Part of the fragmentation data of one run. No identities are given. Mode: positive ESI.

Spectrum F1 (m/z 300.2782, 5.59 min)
mz,intensity
128.1123,5
135.1233,8
140.1472,100
141.1499,8
150.0976,5
161.1377,5
169.1609,6
171.1335,7
179.1660,5
181.1247,5
187.1515,7
190.9655,15
202.1082,9
209.1551,12
235.1680,14
236.1672,4
250.2500,5
252.2570,5
257.1786,5
261.1886,12
280.2466,9
281.2339,5
282.2788,6
282.3165,7
298.2756,5
298.3066,13

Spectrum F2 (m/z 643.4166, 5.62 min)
mz,intensity
331.1881,100
332.1920,15
333.2025,47
334.2089,11
335.2184,34
336.2273,3
365.1587,2

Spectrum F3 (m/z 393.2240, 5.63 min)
mz,intensity
98.0657,2
137.0982,3
143.0824,2
149.0255,2
167.0773,2
177.1662,2
184.1212,2
185.1403,2
186.0745,3
202.1447,2
219.1053,3
235.1535,2
247.0879,6
249.0812,2
250.1746,3
257.2633,2
261.1083,3
263.0832,2
273.1725,2
279.1215,21
280.1187,2
292.1994,3
308.1920,3
309.3019,4
324.2757,2
333.1736,3
337.3045,2
349.1807,2
350.3831,2
354.2940,2
367.1781,3
369.1833,3
376.2506,3
377.2728,3
385.0864,2
393.2220,100

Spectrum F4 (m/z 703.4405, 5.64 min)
mz,intensity
333.2039,12
334.2072,2
363.2134,100
364.2172,18
365.2215,3
393.2257,5
701.3715,4

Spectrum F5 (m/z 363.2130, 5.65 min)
mz,intensity
104.0596,5
146.9947,5
163.1166,5
165.0996,5
178.0522,5
185.0954,6
193.0454,5
202.1136,11
210.0927,5
238.0822,5
241.0355,5
249.1086,5
265.0885,5
266.1369,5
282.1278,6
326.2545,5
327.2176,5
331.1748,5
347.1460,8
348.1465,5
363.2122,100

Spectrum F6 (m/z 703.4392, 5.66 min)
mz,intensity
159.0899,2
184.0722,3
256.0799,2
294.2788,4
295.2796,3
331.1903,4
333.2031,12
335.2198,8
355.1845,3
360.2107,4
361.1978,5
363.2126,100
364.2138,16
365.2226,3
370.2057,3
385.1905,2
393.2254,17
539.3229,5
701.2842,2
701.3749,34

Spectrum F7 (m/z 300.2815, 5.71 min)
mz,intensity
123.1220,5
140.1456,19
209.1506,3
211.2065,3
235.1710,4
252.2681,21
253.1889,2
253.2721,8
263.7314,2
264.2666,21
265.2728,5
275.1968,2
282.2789,100
283.2830,22
298.3064,7

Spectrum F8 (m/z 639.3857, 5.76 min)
mz,intensity
331.1870,100
332.1905,20
333.2019,10

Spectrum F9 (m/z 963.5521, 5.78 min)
mz,intensity
168.0687,5
169.1002,14
211.1423,7
214.1558,7
257.1237,9
270.1385,9
306.1492,7
337.2728,12
347.1436,8
353.1644,7
355.1937,6
358.2094,6
363.1435,6
365.1610,34
366.1673,9
367.1763,18
368.1541,7
369.2067,5
373.1837,8
383.1725,75
384.1705,12
385.1951,11
401.1898,6
441.2437,9
443.2171,6
473.1873,5
478.2968,7
502.2802,6
653.3418,10
654.3416,8
655.2639,6
655.3471,100
656.3494,34
657.3546,30
658.3635,18
935.5131,5

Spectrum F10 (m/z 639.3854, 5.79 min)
mz,intensity
293.2107,3
321.2550,3
329.1774,7
330.1816,3
331.1878,100
332.1917,21
332.3138,3
333.2015,55
334.2136,6
335.2140,4
406.3301,3
466.3416,3
602.0259,2

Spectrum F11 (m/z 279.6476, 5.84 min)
mz,intensity
95.0903,4
104.1121,15
107.0883,4
112.9988,9
119.0867,3
120.0880,3
121.0315,3
125.0054,9
133.1053,6
135.1167,3
136.1222,3
136.9346,6
149.0172,16
149.1021,4
159.0481,3
167.0238,11
169.0569,3
174.1519,3
180.9597,4
181.0262,3
184.0738,100
185.0827,6
192.9652,3
198.9691,5
203.9711,3
216.9777,23
228.9762,19
240.0301,3
240.0976,7
243.1295,3
244.0273,5
246.9855,10
254.9887,5
258.0388,7
259.2069,3
273.0038,3

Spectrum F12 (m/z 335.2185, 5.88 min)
mz,intensity
105.0718,5
143.0332,4
144.0678,5
148.9124,5
161.1434,6
164.1080,5
173.0903,6
179.1317,6
187.1511,4
193.1227,5
202.1086,7
205.1203,11
212.0962,6
221.1610,5
237.1121,7
247.0884,5
252.1801,5
261.1438,6
267.0482,5
296.1526,6
297.0327,5
317.2041,4
333.2029,8
335.2157,100

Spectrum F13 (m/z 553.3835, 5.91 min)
mz,intensity
130.0891,3
132.1046,5
142.1259,5
154.1247,4
166.1257,5
168.1395,2
168.1775,34
169.1794,3
182.1558,4
194.1180,12
194.1922,3
222.1855,39
223.1907,6
224.2009,17
268.1891,6
269.1954,2
307.2747,16
308.2773,4
309.2887,10
325.2113,11
327.2639,8
335.2697,3
353.2804,7
381.2735,100
382.2771,24
383.2772,3
394.2946,6
395.2993,4

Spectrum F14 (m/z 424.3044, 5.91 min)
mz,intensity
109.1032,3
112.0429,4
124.0433,100
125.0468,14
140.0365,4
184.0756,15
349.1675,3
367.1786,4
406.2919,2
424.3049,99

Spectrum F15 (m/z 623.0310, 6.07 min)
mz,intensity
211.1462,4
269.9379,4
289.9431,5
290.9258,5
291.9376,4
324.2278,6
329.1708,6
331.9521,10
333.9496,4
351.9594,8
352.9451,4
373.9656,7
393.9704,21
413.9763,14
415.9707,14
455.9855,19
457.9835,6
475.9950,23
477.9880,38
478.9846,4
540.0065,100
541.0096,11
558.0148,30
623.0322,95

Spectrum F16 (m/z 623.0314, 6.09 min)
mz,intensity
183.1504,6
192.0676,9
211.1452,10
287.9470,3
289.9450,7
290.9270,4
324.2260,13
329.9568,4
331.9539,10
351.9590,7
353.9539,4
393.9703,18
395.9674,4
409.2814,4
413.9758,12
415.9729,11
449.2428,5
455.9869,14
457.9810,5
475.9941,19
477.9890,35
478.9816,4
540.0055,91
541.0095,13
558.0153,31
559.0186,4
623.0320,100

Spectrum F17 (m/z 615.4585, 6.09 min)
mz,intensity
202.1096,2
301.2132,18
302.2077,2
315.1894,3
319.2224,100
320.2288,19
321.2361,3

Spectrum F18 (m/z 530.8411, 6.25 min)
mz,intensity
118.1270,36
119.1264,3
128.1097,3
129.1061,9
157.1005,3
184.1712,39
185.1307,3
212.1658,96
213.1676,14
214.1692,4
231.2070,10
242.1484,5
269.1858,100
270.1901,13
299.1729,8
340.2595,31
341.2642,5
350.2377,3
356.1913,5
368.2521,34
369.2590,9
384.2216,3
453.3159,7
454.2971,3
463.2703,7
469.2786,3

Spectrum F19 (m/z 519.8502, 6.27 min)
mz,intensity
104.1121,8
118.1260,13
129.1073,9
143.1215,4
184.0747,65
184.1717,24
200.1037,8
212.1658,75
213.1696,10
214.1171,12
228.1286,4
231.2032,5
242.1519,5
243.1475,5
257.1249,11
269.1863,100
270.1836,11
271.1426,13
271.1753,14
282.1814,5
285.1516,5
299.1700,25
328.2011,8
339.2920,4
340.2592,22
341.2634,4
356.1906,20
356.2276,5
367.2347,10
368.2524,42
369.2526,5
384.2192,7
427.2610,5
441.2737,7
453.3029,11
469.2792,13

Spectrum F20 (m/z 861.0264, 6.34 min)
mz,intensity
184.0765,7
256.1269,19
286.1732,7
296.1945,33
313.1861,10
327.1998,9
355.1927,82
356.2029,14
357.2059,9
381.2471,31
382.2551,9
407.2228,7
440.2486,100
441.2495,19
442.2628,20
509.3052,13
510.3029,8
568.3033,13
569.3080,7
581.3629,8
594.3873,7
612.4066,79
613.4087,28
614.4123,7
626.4217,22
627.4404,8
653.3557,8
666.4164,14
667.3815,45
668.3778,21
669.3817,9
670.4000,7
738.4245,10
739.4144,9
823.4722,18
824.4854,8

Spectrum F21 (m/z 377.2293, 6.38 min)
mz,intensity
109.1053,16
112.0504,5
126.0591,6
157.1074,9
177.1128,10
184.0651,6
206.0929,7
211.1460,5
222.0976,6
248.9233,7
260.1118,6
293.1888,8
313.1745,50
317.2055,9
333.1808,6
337.2079,5
339.1954,9
345.2019,28
349.9697,7
375.1525,5
377.2277,100

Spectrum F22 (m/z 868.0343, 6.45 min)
mz,intensity
256.1289,21
257.1314,9
296.1966,23
355.1965,77
356.1996,14
357.2133,6
381.2469,44
382.2481,7
440.2488,100
441.2538,22
442.2631,24
443.2627,7
454.2661,31
455.2677,7
509.3070,23
510.3094,12
568.3060,13
569.2983,7
581.3771,7
582.3638,7
612.4113,18
613.3948,6
626.4187,79
627.4290,31
628.4296,8
666.4172,11
667.3762,56
668.3852,22
669.3956,11
681.3940,14
737.4611,7
738.4211,18
739.4208,9
822.5082,8
823.4730,15
824.4686,13

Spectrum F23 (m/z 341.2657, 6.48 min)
mz,intensity
96.0814,4
100.1185,4
119.0943,8
149.0986,5
150.0404,5
173.0828,10
174.1426,5
202.1047,5
209.1111,4
230.0883,8
269.2422,4
273.1334,5
341.2655,100

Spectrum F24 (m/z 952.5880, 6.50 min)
mz,intensity
270.1446,5
282.1830,5
341.2054,62
342.2090,11
343.2050,2
355.1947,17
356.2016,4
357.1797,15
374.2416,5
395.2624,3
399.2599,2
440.2498,34
441.2512,8
484.3132,2
523.3237,9
568.3093,5
651.3788,5
653.3588,24
653.3976,23
654.3725,9
654.4044,9
655.4009,5
659.4217,61
660.4258,14
738.4170,35
739.4152,12
740.4268,3
768.4975,100
769.5018,42
770.4979,9
777.4454,5
791.4712,3
851.5010,11
852.4984,7
853.5046,2
938.5389,4

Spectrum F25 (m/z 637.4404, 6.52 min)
mz,intensity
169.1356,3
197.1301,4
199.1085,9
200.1104,2
214.1174,2
242.1476,2
270.1448,11
282.1791,8
299.1742,5
319.2214,3
341.2048,100
342.2086,20
355.1964,7
384.2202,2
440.2520,3

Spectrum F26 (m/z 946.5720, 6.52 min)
mz,intensity
229.1541,4
270.1475,4
282.1823,13
341.2053,4
355.1978,26
356.1976,4
357.1798,4
358.1955,2
375.2234,7
381.2471,9
399.2592,5
440.2484,45
441.2510,11
442.2550,3
484.3083,4
509.3107,8
510.3049,3
568.3082,10
638.3530,8
639.3546,3
652.3723,4
653.3628,29
654.3645,10
697.4283,3
738.4168,39
739.4173,14
740.4221,5
755.4667,100
756.4693,41
757.4680,10
768.4956,8
769.4817,9
770.4869,5
851.4986,17
852.5034,6
938.5325,4

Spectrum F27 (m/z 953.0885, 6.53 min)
mz,intensity
270.1451,3
282.1815,6
355.1965,12
356.2019,2
374.2387,5
395.2636,4
440.2492,23
441.2523,6
523.3242,6
568.3074,3
651.3827,5
653.3611,19
654.3657,7
738.4164,30
739.4179,11
740.4221,3
768.4993,100
769.5020,44
770.5035,11
851.5008,11
852.5029,5
938.5312,4

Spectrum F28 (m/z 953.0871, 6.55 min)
mz,intensity
270.1446,4
282.1824,9
355.1975,22
356.2013,3
356.2271,3
357.2175,4
374.2394,7
395.2634,5
399.2589,2
440.2494,39
441.2496,8
484.3115,4
523.3203,7
524.3209,2
568.3074,6
651.3793,4
652.3914,2
653.3630,24
654.3640,9
738.4171,34
739.4171,13
740.4227,4
750.4905,2
751.4734,2
768.4993,100
769.5015,39
770.5052,11
771.5005,2
851.4928,8
852.5044,5
938.5312,4

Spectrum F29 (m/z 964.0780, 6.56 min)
mz,intensity
120.0821,4
137.0517,5
242.1458,6
261.0985,4
270.1416,16
272.1383,4
279.1743,5
282.1858,8
283.1753,4
299.1733,7
355.1985,29
356.2114,5
357.2113,5
396.2189,7
440.2537,43
441.2412,7
442.2496,5
443.3163,7
518.3251,8
546.3391,8
568.3036,8
634.3671,4
653.3652,15
654.3553,9
738.4175,26
739.4193,12
740.4103,6
768.5002,15
769.4983,7
785.4943,5
789.4564,4
790.4011,6
790.4819,100
791.4805,33
792.4818,14
851.4980,7

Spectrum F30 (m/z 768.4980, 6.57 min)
mz,intensity
169.1393,2
184.0743,2
197.1287,5
229.1523,3
282.1787,17
283.1821,5
319.2249,100
320.2261,39
321.2297,5
322.2243,2
340.2032,2
374.2388,3
395.2698,5
469.3211,3
524.3365,2
540.3638,2
768.4904,5

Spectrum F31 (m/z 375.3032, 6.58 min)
mz,intensity
105.0722,14
131.0861,7
156.0934,14
157.1048,26
158.1076,11
159.1170,12
169.1060,12
181.1021,27
183.1191,12
185.1383,10
193.1058,10
194.1106,11
195.1189,67
196.1208,14
197.1353,40
208.1247,37
209.1320,66
210.1371,19
211.1494,35
212.1518,11
220.1342,8
221.1283,13
222.1577,11
223.1490,62
224.1587,15
234.1426,22
235.1459,69
236.1594,13
237.1535,11
249.1649,100
250.1694,94
251.1811,69
252.1853,17
262.1666,10
279.2077,8
375.3046,87

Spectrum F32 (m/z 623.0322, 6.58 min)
mz,intensity
289.9434,6
291.9364,4
331.9544,9
351.9610,6
353.9541,3
393.9706,14
413.9764,11
415.9725,12
455.9861,17
457.9836,4
475.9955,17
477.9897,32
478.9896,4
540.0063,84
541.0100,10
558.0168,24
559.0164,4
623.0333,100

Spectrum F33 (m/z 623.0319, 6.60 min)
mz,intensity
204.9746,3
245.9355,3
269.9369,4
274.9338,4
287.9483,4
289.9441,7
290.9296,4
291.9397,4
309.9499,3
329.9581,4
331.9531,12
333.9471,4
351.9613,8
353.9544,5
373.9629,4
393.9697,20
395.9681,6
413.9748,16
415.9713,14
455.9852,19
457.9810,6
475.9919,23
477.9883,36
478.9852,4
540.0060,100
541.0081,12
558.0166,32
559.0221,4
623.0320,88

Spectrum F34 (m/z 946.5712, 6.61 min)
mz,intensity
199.1064,9
282.1801,50
341.1765,33
355.1961,22
357.2185,13
374.2400,13
375.2183,13
411.1899,8
426.2339,19
440.2494,54
441.2464,11
454.2696,9
483.2985,15
484.3137,15
523.3289,14
639.3468,22
640.3508,12
652.3715,16
653.3602,27
654.3727,8
667.3769,13
724.4008,20
738.4174,28
768.4993,83
769.4929,100
770.4819,39
771.4767,11
777.4559,26
778.4514,15
837.4808,24
837.5309,12
838.4835,23
851.5015,13
852.4993,9
922.5316,14
923.5413,13

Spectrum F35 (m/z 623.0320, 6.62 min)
mz,intensity
125.9956,4
245.9375,5
269.9377,4
274.9326,3
287.9481,6
289.9435,8
290.9285,4
291.9386,4
309.9473,3
311.9485,4
329.9576,6
331.9543,14
333.9494,4
351.9587,11
352.9447,4
353.9549,5
373.9627,5
391.9719,4
393.9686,25
395.9690,4
411.9766,4
413.9756,19
415.9700,15
416.9620,5
455.9865,23
457.9843,7
475.9937,28
477.9892,43
478.9920,6
540.0060,100
541.0083,11
558.0156,35
559.0217,5
623.0325,89

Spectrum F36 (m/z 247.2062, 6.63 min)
mz,intensity
107.0550,100
108.0576,6
121.0683,6
124.0915,5
135.0838,48
136.0880,9
163.1137,33
164.1126,6

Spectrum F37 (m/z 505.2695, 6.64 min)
mz,intensity
102.1035,5
109.0670,4
119.0901,7
130.0978,5
134.1031,4
136.9655,4
145.0669,4
149.1360,5
155.0205,4
163.1113,4
173.1000,4
173.1324,4
175.0735,4
185.0713,6
198.0580,9
198.1352,4
209.1164,10
210.1274,6
213.0669,100
213.1675,4
214.0685,15
236.0719,4
275.2081,4
277.0961,8
278.1008,4
288.1893,4
307.1414,4
315.2325,5
333.1525,4
334.1656,5
349.1844,6
367.3139,5
465.2952,8
467.3122,36
468.3133,7
505.2731,12

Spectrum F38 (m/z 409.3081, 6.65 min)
mz,intensity
121.1061,39
131.0899,47
143.0895,53
145.1037,89
147.1200,80
155.0902,66
157.1042,50
159.1191,68
163.1146,45
171.1184,67
173.1341,42
181.1023,53
183.1192,99
185.1366,74
195.1181,82
196.1243,42
197.1339,79
199.1515,45
209.1348,50
211.1496,51
221.1342,38
223.1482,100
225.1640,50
237.1643,71
238.1692,37
239.1451,38
239.1785,68
251.1786,37
255.1756,39
256.1830,66
293.2280,36
363.3022,45
379.2668,59
381.3135,48
391.2963,52
409.3077,66

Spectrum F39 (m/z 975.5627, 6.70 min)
mz,intensity
270.1433,1
355.1982,5
440.2497,9
441.2409,1
467.3036,1
497.2912,1
498.2859,2
568.3099,1
569.3309,1
653.3574,6
654.3600,3
655.3555,1
656.3590,1
738.4114,6
739.4214,4
740.4340,1
769.4821,9
770.4919,4
791.3597,1
791.4633,28
792.4672,12
793.4702,4
807.4349,5
808.4425,2
810.4597,1
811.4701,1
851.5035,3
852.5142,2
938.5389,1
939.5361,1
972.0504,5
972.4499,1
972.5585,6
973.0605,3
973.5588,3
975.5637,100

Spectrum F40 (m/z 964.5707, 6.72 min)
mz,intensity
270.1454,6
282.1810,3
355.1972,15
356.2018,3
375.2223,5
440.2498,24
441.2540,7
568.3080,4
653.3641,20
654.3641,7
674.3466,2
738.4154,29
739.4156,12
740.4233,2
769.4853,12
770.4855,5
771.4863,3
791.4656,100
792.4674,43
793.4708,12
794.4750,2
851.5037,11
852.5042,4
938.5356,4
939.5334,2

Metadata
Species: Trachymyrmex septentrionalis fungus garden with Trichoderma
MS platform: impact
Sample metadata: treatment: Trichoderma sp. JKS1884; extract: dichloromethane-methanol 2:1; material: fungus garden
Title: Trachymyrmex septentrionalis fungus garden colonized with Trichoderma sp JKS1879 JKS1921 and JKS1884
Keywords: Fungus garden, Trichoderma
MassIVE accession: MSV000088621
